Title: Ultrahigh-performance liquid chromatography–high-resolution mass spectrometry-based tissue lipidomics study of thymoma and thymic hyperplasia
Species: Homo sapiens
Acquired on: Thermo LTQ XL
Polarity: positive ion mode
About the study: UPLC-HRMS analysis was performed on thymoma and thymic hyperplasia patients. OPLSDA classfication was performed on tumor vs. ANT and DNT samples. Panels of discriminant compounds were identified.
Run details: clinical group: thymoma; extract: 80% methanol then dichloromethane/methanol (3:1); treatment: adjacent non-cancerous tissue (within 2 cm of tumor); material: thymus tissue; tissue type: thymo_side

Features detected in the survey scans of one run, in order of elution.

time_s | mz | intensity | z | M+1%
936 | 676.657 | 4.3e3 | 1 | 63
936 | 928.793 | 2.9e3 | - | -
937 | 695.700 | 2.5e4 | 1 | 47
937 | 966.809 | 1.2e4 | 1 | 73
937 | 632.631 | 1.0e4 | 1 | 59
937 | 817.708 | 1.0e4 | - | -
937 | 906.745 | 6.0e3 | - | -
937 | 672.624 | 5.6e3 | - | -
937 | 934.855 | 4.8e3 | - | -
937 | 198.711 | 3.7e3 | - | -
937 | 560.574 | 3.2e3 | - | -
937 | 732.613 | 3.0e3 | - | -
937 | 300.201 | 2.8e3 | - | -
938 | 911.729 | 5.0e4 | 1 | 47
938 | 744.651 | 2.9e4 | 1 | 44
938 | 788.674 | 2.5e4 | 1 | 49
938 | 927.703 | 1.7e4 | 1 | 59
938 | 885.713 | 4.9e3 | 1 | 60
938 | 894.796 | 2.9e3 | - | -
939 | 103.869 | 6.4e4 | - | -
939 | 100.754 | 6.3e4 | - | -
939 | 100.866 | 3.6e4 | - | -
939 | 103.980 | 3.5e4 | - | -
939 | 699.593 | 3.5e4 | 1 | 46
939 | 100.978 | 7.6e3 | - | -
939 | 794.814 | 4.2e3 | - | -
939 | 980.839 | 2.9e3 | - | -
940 | 103.645 | 3.5e4 | - | -
940 | 106.760 | 3.3e4 | - | -
940 | 103.756 | 2.0e4 | 3 | 17
940 | 106.871 | 1.9e4 | - | -
940 | 882.762 | 1.1e4 | - | -
940 | 871.737 | 4.6e3 | - | -
940 | 830.659 | 4.4e3 | - | -
940 | 974.840 | 3.7e3 | - | -
940 | 123.091 | 3.4e3 | - | -
940 | 856.732 | 3.0e3 | - | -
940 | 622.648 | 2.9e3 | - | -
941 | 937.743 | 2.3e4 | 1 | 66
941 | 842.721 | 1.9e4 | - | -
941 | 864.763 | 1.7e4 | 1 | 58
941 | 953.717 | 1.4e4 | 1 | 50
941 | 196.812 | 1.1e4 | - | -
941 | 198.707 | 5.8e3 | - | -
941 | 111.055 | 4.4e3 | - | -
941 | 934.765 | 4.0e3 | - | -
941 | 416.372 | 3.8e3 | - | -
941 | 146.081 | 3.3e3 | - | -
942 | 814.689 | 2.2e4 | - | -
942 | 863.750 | 9.7e3 | - | -
942 | 824.732 | 6.7e3 | 1 | 64
942 | 836.731 | 6.2e3 | - | -
942 | 725.645 | 5.7e3 | - | -
942 | 906.734 | 5.6e3 | - | -
942 | 698.626 | 5.0e3 | - | -
942 | 993.827 | 4.8e3 | - | -
942 | 220.039 | 3.1e3 | - | -
942 | 359.010 | 2.9e3 | - | -
942 | 180.080 | 2.9e3 | - | -
942 | 117.101 | 2.8e3 | - | -
943 | 986.835 | 1.9e4 | 1 | 76
943 | 864.704 | 6.8e3 | 1 | 75
943 | 895.733 | 4.7e3 | - | -
943 | 1016.808 | 4.6e3 | - | -
943 | 903.782 | 4.5e3 | - | -
943 | 855.742 | 4.2e3 | - | -
943 | 902.778 | 3.7e3 | - | -
943 | 988.774 | 3.2e3 | - | -
943 | 326.268 | 2.8e3 | - | -
944 | 944.825 | 5.1e4 | 1 | 61
944 | 994.840 | 5.1e3 | - | -
944 | 115.086 | 2.9e3 | - | -
945 | 724.643 | 1.3e4 | - | -
945 | 760.860 | 6.2e3 | 1 | 52
945 | 974.832 | 4.8e3 | 1 | 62
945 | 850.747 | 4.8e3 | 1 | 67
945 | 236.113 | 4.2e3 | - | -
945 | 897.756 | 4.1e3 | - | -
945 | 125.070 | 3.8e3 | - | -
945 | 618.200 | 2.8e3 | - | -
946 | 948.819 | 1.2e4 | 1 | 63
946 | 652.658 | 7.5e3 | - | -
946 | 893.719 | 6.8e3 | - | -
946 | 588.605 | 6.1e3 | - | -
946 | 828.688 | 4.2e3 | - | -
946 | 227.164 | 2.8e3 | - | -
947 | 750.658 | 1.5e4 | 1 | 48
947 | 101.868 | 1.0e4 | - | -
947 | 922.804 | 5.5e3 | 1 | 67
947 | 947.807 | 3.2e3 | - | -
948 | 992.824 | 5.6e3 | - | -
948 | 803.692 | 5.3e3 | - | -
948 | 876.763 | 4.8e3 | - | -
948 | 919.734 | 4.1e3 | 1 | 72
948 | 172.096 | 3.5e3 | - | -
948 | 188.128 | 2.9e3 | - | -
949 | 968.825 | 7.9e3 | 1 | 77
949 | 890.720 | 3.7e3 | - | -
949 | 936.765 | 3.4e3 | - | -
949 | 653.661 | 3.3e3 | - | -
